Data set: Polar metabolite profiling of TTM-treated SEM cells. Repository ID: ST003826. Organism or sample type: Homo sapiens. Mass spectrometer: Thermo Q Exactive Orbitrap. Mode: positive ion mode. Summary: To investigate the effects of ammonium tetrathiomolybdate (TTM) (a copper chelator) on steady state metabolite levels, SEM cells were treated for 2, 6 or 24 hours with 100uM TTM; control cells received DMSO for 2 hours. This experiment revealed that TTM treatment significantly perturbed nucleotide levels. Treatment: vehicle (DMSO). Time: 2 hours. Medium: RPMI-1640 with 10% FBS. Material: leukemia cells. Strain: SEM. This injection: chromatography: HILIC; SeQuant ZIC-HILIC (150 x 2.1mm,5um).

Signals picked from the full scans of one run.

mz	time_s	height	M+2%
532.016	193	6.4e5	-
193.061	193	2.5e5	-
132.102	193	2.4e5	-
90.092	193	2.2e5	-
180.077	193	2.0e5	-
154.098	193	1.9e5	-
401.185	193	1.9e5	-
249.087	193	1.8e5	-
136.022	193	1.7e5	-
699.001	193	1.7e5	-
112.040	193	1.4e5	-
208.082	194	8.2e5	-
377.164	194	5.7e5	-
185.106	194	3.0e5	-
185.075	194	2.9e5	-
489.002	194	2.6e5	-
185.112	194	2.3e5	-
142.050	194	1.7e5	-
343.131	195	8.8e5	-
211.089	195	6.3e5	-
119.061	195	4.4e5	-
241.119	195	3.0e5	-
192.082	195	2.8e5	-
169.061	195	2.1e5	-
121.040	195	1.9e5	-
168.079	195	1.8e5	-
142.087	195	1.7e5	-
367.044	196	6.2e5	-
263.070	196	5.0e5	-
545.060	196	3.5e5	-
342.135	196	2.8e5	-
136.062	196	2.1e5	-
138.079	196	2.1e5	-
253.119	196	2.1e5	-
223.108	196	1.8e5	-
289.066	197	8.2e5	-
211.108	197	3.2e5	-
288.070	197	2.9e5	-
154.074	197	2.4e5	-
122.060	197	2.1e5	-
383.075	197	1.9e5	-
452.396	197	1.8e5	-
111.056	198	9.2e5	-
662.023	198	6.7e5	-
894.853	198	5.9e5	38
112.095	198	2.2e5	-
376.167	198	2.0e5	-
213.124	198	1.9e5	-
272.125	198	1.9e5	-
210.092	198	1.8e5	-
750.543	198	1.3e5	-
185.104	199	6.4e5	-
900.861	199	3.4e5	-
86.060	199	3.3e5	-
166.050	199	2.6e5	-
89.108	199	2.4e5	-
286.140	199	1.8e5	-
274.275	199	1.6e5	-
376.260	199	1.4e5	-
272.113	199	1.1e5	-
210.077	201	3.5e5	-
217.119	201	3.2e5	-
172.116	201	3.0e5	-
524.959	201	2.3e5	-
214.108	201	1.9e5	-
744.591	201	1.8e5	-
664.020	201	1.8e5	-
366.047	201	1.8e5	-
285.109	202	7.7e5	-
234.077	202	6.7e5	-
152.071	202	6.4e5	-
599.059	202	5.9e5	-
255.098	202	3.9e5	-
346.071	202	3.8e5	-
449.982	202	2.9e5	-
305.142	202	2.7e5	-
194.045	202	2.3e5	-
383.218	202	2.0e5	-
905.896	202	1.9e5	-
268.130	202	1.8e5	-
190.050	202	1.5e5	-
90.055	202	1.5e5	-
210.101	202	1.4e5	-
125.108	202	1.4e5	-
461.360	203	9.8e5	-
234.134	203	4.1e5	-
548.012	203	3.4e5	-
114.078	203	3.1e5	-
242.285	203	2.5e5	-
222.059	203	1.7e5	-
141.103	203	1.7e5	-
516.021	203	1.6e5	-
329.044	203	1.6e5	-
82.053	203	1.6e5	-
97.101	203	1.5e5	-
192.066	203	1.4e5	-
97.102	203	1.4e5	-
113.068	204	9.3e5	-
256.130	204	1.5e5	-
523.957	205	9.1e5	-
120.066	205	4.6e5	-
147.056	205	3.6e5	-
224.103	205	3.4e5	-
428.952	205	3.3e5	-
469.909	205	2.9e5	-
299.124	205	2.7e5	-
169.069	205	2.5e5	-
344.098	205	2.0e5	-
164.071	205	1.7e5	-
876.924	206	5.7e5	-
150.055	206	5.2e5	-
267.098	206	3.8e5	-
462.363	206	3.3e5	-
112.040	206	1.5e5	-
680.481	206	1.4e5	-
109.040	206	1.3e5	-
459.995	207	4.6e5	-
297.109	207	3.0e5	-
354.076	207	3.0e5	-
513.087	207	2.4e5	-
815.637	207	2.3e5	-
116.071	207	2.1e5	-
237.049	207	2.1e5	-
218.075	207	2.0e5	-
313.176	207	2.0e5	-
205.086	207	1.5e5	-
248.077	207	1.3e5	-
846.907	209	7.4e5	-
242.114	209	3.3e5	-
238.071	209	3.3e5	-
114.055	209	2.9e5	-
224.092	209	2.7e5	-
254.066	209	2.6e5	-
100.112	209	2.4e5	-
352.061	209	2.4e5	-
365.208	209	2.3e5	-
113.079	209	2.3e5	-
374.109	209	1.9e5	-
260.124	209	1.9e5	-
422.979	209	1.8e5	-
131.118	209	1.6e5	-
446.004	210	8.7e5	-
214.091	210	5.9e5	-
411.945	210	4.7e5	-
270.316	210	4.3e5	-
226.071	210	3.8e5	-
412.937	210	3.7e5	-
270.098	210	3.6e5	-
198.088	210	2.9e5	-
194.085	210	2.5e5	-
355.064	210	2.4e5	-
241.082	210	2.4e5	-
525.953	210	2.1e5	-
848.904	210	2.0e5	-
157.069	210	1.8e5	-
452.396	210	1.6e5	-
241.151	210	1.5e5	-
142.087	210	1.5e5	-
148.087	210	1.5e5	-
182.045	210	1.2e5	-
214.071	211	8.3e5	-
127.050	211	5.5e5	-
122.072	211	4.9e5	-
217.082	211	4.3e5	-
272.077	211	2.7e5	-
135.056	211	2.5e5	-
172.074	211	2.4e5	-
157.170	211	2.2e5	-
400.244	211	1.9e5	-
196.109	211	1.8e5	-
295.093	211	1.7e5	-
770.569	211	1.7e5	-
473.266	211	1.7e5	-
138.079	211	1.5e5	-
240.098	211	1.3e5	-
449.970	212	8.7e5	-
213.099	212	7.6e5	-
841.951	212	7.4e5	38
155.045	212	7.1e5	-
273.120	212	5.4e5	-
229.119	212	3.9e5	-
215.067	212	3.3e5	-
170.093	212	3.0e5	-
118.123	212	2.6e5	-
311.124	212	1.6e5	-
284.077	212	1.6e5	-
308.280	212	1.5e5	-
816.646	212	1.2e5	-
265.082	212	1.2e5	-
197.056	213	8.7e5	-
150.113	213	7.9e5	-
242.103	213	3.4e5	-
847.909	213	3.2e5	-
189.087	213	2.7e5	-
111.494	213	2.3e5	-
139.039	213	1.9e5	-
772.622	213	1.7e5	-
408.369	213	1.6e5	-
418.024	213	1.3e5	-
383.075	214	2.0e5	-
301.103	214	1.9e5	-
775.642	214	1.8e5	-
569.961	214	1.7e5	-
187.080	214	1.6e5	-
91.054	214	1.6e5	-
200.103	214	1.5e5	-
251.047	214	1.1e5	-
468.390	216	1.5e5	-
230.066	217	2.7e5	-
262.202	217	2.2e5	-
482.406	217	2.1e5	-
245.066	217	1.9e5	-
271.093	217	1.6e5	-
326.254	217	1.3e5	-
277.201	217	1.3e5	-
268.105	218	4.0e5	-
283.093	218	2.2e5	-
394.354	218	1.5e5	-
424.364	218	1.5e5	-
272.113	218	1.4e5	-
182.045	218	1.1e5	-
197.073	219	1.3e5	-
450.975	220	1.4e5	-
322.296	220	1.1e5	-
157.134	221	9.8e4	-
526.433	222	1.8e5	-
403.306	222	1.5e5	-
240.143	222	1.4e5	-
181.061	222	1.1e5	-
154.074	224	1.4e5	-
259.129	224	1.2e5	-
140.090	225	1.5e5	-
813.621	225	1.5e5	-
705.587	225	1.3e5	-
772.585	225	1.0e5	-
217.119	226	1.4e5	-
292.103	226	1.3e5	-
136.022	226	1.2e5	-
285.054	226	1.2e5	-
754.574	227	2.3e5	-
300.108	227	2.0e5	-
730.575	227	1.3e5	-
142.087	227	9.9e4	-
205.091	227	9.6e4	-
185.109	228	1.9e5	-
753.563	228	1.7e5	-
330.119	228	1.5e5	-
832.586	228	1.2e5	-
240.106	228	1.2e5	-
192.066	228	1.0e5	-
116.107	228	9.8e4	-
185.086	229	7.7e5	-
113.067	229	3.0e5	-
74.060	229	2.2e5	-
782.571	229	1.7e5	-
744.591	229	1.4e5	-
210.093	229	1.3e5	-
815.637	229	1.3e5	-
254.103	229	1.3e5	-
413.996	230	5.8e5	-
187.100	230	2.1e5	-
706.539	230	1.7e5	-
193.061	230	1.6e5	-
536.167	230	1.5e5	-
213.124	230	1.2e5	-
154.074	232	1.4e5	-
421.318	232	1.3e5	-
91.054	232	1.0e5	-
139.059	233	3.1e5	-
249.087	233	1.2e5	-
156.077	233	9.7e4	-
730.540	234	1.1e5	-
79.029	234	9.4e4	-
785.590	235	1.6e5	-
90.092	235	1.3e5	-
100.076	235	1.2e5	-
144.175	236	2.8e5	-
291.253	236	1.3e5	-
247.167	236	9.9e4	-
146.081	236	9.8e4	-
830.909	236	9.2e4	-
143.075	237	5.0e5	-
314.087	237	3.5e5	-
228.098	237	2.1e5	-
226.159	237	1.3e5	-
150.027	237	1.3e5	-
156.063	237	1.2e5	-
186.100	237	1.2e5	-
139.051	239	8.3e5	-
870.949	239	2.5e5	-
750.544	239	1.5e5	-
448.364	239	1.3e5	-
260.077	239	1.3e5	-
229.090	239	9.8e4	-
167.107	239	9.8e4	-
145.086	240	6.7e5	-
134.118	240	3.1e5	-
218.103	240	2.0e5	-
123.092	240	1.6e5	-
166.098	240	1.5e5	-
775.641	240	1.2e5	-
496.422	240	9.0e4	-
376.260	241	2.3e5	-
259.129	241	1.2e5	-
148.087	241	1.0e5	-
176.092	242	4.5e5	-
357.130	242	4.1e5	-
241.099	242	2.6e5	-
259.045	242	2.2e5	-
100.059	242	1.4e5	-
80.050	242	1.4e5	-
254.114	242	1.2e5	-
281.140	242	1.2e5	-
744.589	242	9.8e4	-
159.077	242	9.8e4	-
790.561	243	2.4e5	-
238.092	243	1.6e5	-
264.079	243	1.5e5	-
168.114	243	1.3e5	-
157.134	243	1.2e5	-
313.104	243	1.2e5	-
702.542	243	1.2e5	-
200.092	244	8.6e5	-
221.060	244	1.9e5	-
399.084	244	1.7e5	-
871.945	244	1.6e5	-
809.590	244	1.6e5	-
769.558	244	1.5e5	-
806.571	244	1.3e5	-
772.585	244	1.2e5	-
160.043	244	1.2e5	-
158.166	244	1.1e5	-
123.081	244	9.7e4	-
295.110	245	8.5e5	-
792.556	245	1.1e5	-
181.061	245	1.1e5	-
294.114	247	2.6e5	-
136.062	247	2.1e5	-
210.134	247	1.4e5	-
400.244	247	1.0e5	-
724.528	248	1.2e5	-
214.119	248	1.1e5	-
217.082	249	3.4e5	-
252.106	249	3.0e5	-
830.907	249	1.4e5	-
265.082	249	1.2e5	-
90.092	249	1.0e5	-
154.087	249	9.2e4	-
167.046	249	9.2e4	-
158.191	250	3.8e5	-
492.986	250	2.5e5	-
185.100	250	2.5e5	-
791.564	250	1.5e5	-
152.035	250	9.9e4	-
493.982	251	1.8e5	-
442.038	252	5.1e5	-
122.060	252	4.4e5	-
202.108	252	2.7e5	-
164.082	252	2.2e5	-
815.635	252	1.5e5	-
230.140	252	1.2e5	-
142.070	252	1.1e5	-
128.071	253	2.0e5	-
166.098	253	1.4e5	-
295.093	256	1.0e5	-
184.097	257	1.7e5	-
205.065	257	1.3e5	-
221.056	257	1.2e5	-
138.075	257	9.7e4	-
196.127	257	9.1e4	-
241.155	258	4.3e5	-
245.096	258	1.1e5	-
200.103	258	1.1e5	-
101.071	258	9.3e4	-
224.056	259	6.5e5	-
199.181	259	1.2e5	-
384.296	259	9.6e4	-
129.105	260	8.1e5	-
328.140	260	4.4e5	-
414.044	260	3.5e5	-
130.063	260	1.4e5	-
222.076	260	1.3e5	-
243.062	260	1.2e5	-
663.455	260	1.1e5	-
229.090	260	1.1e5	-
282.097	260	1.1e5	-
459.069	261	1.5e5	-
400.244	261	1.2e5	-
247.082	261	1.0e5	-
229.155	263	1.5e5	-
830.907	263	1.1e5	-
301.286	263	9.6e4	-
157.134	263	9.1e4	-
201.077	264	2.2e5	-
286.140	264	9.4e4	-
116.144	265	1.7e5	-
117.066	265	1.5e5	-
336.110	265	1.3e5	-
143.077	266	2.6e5	-
244.101	266	9.1e4	-
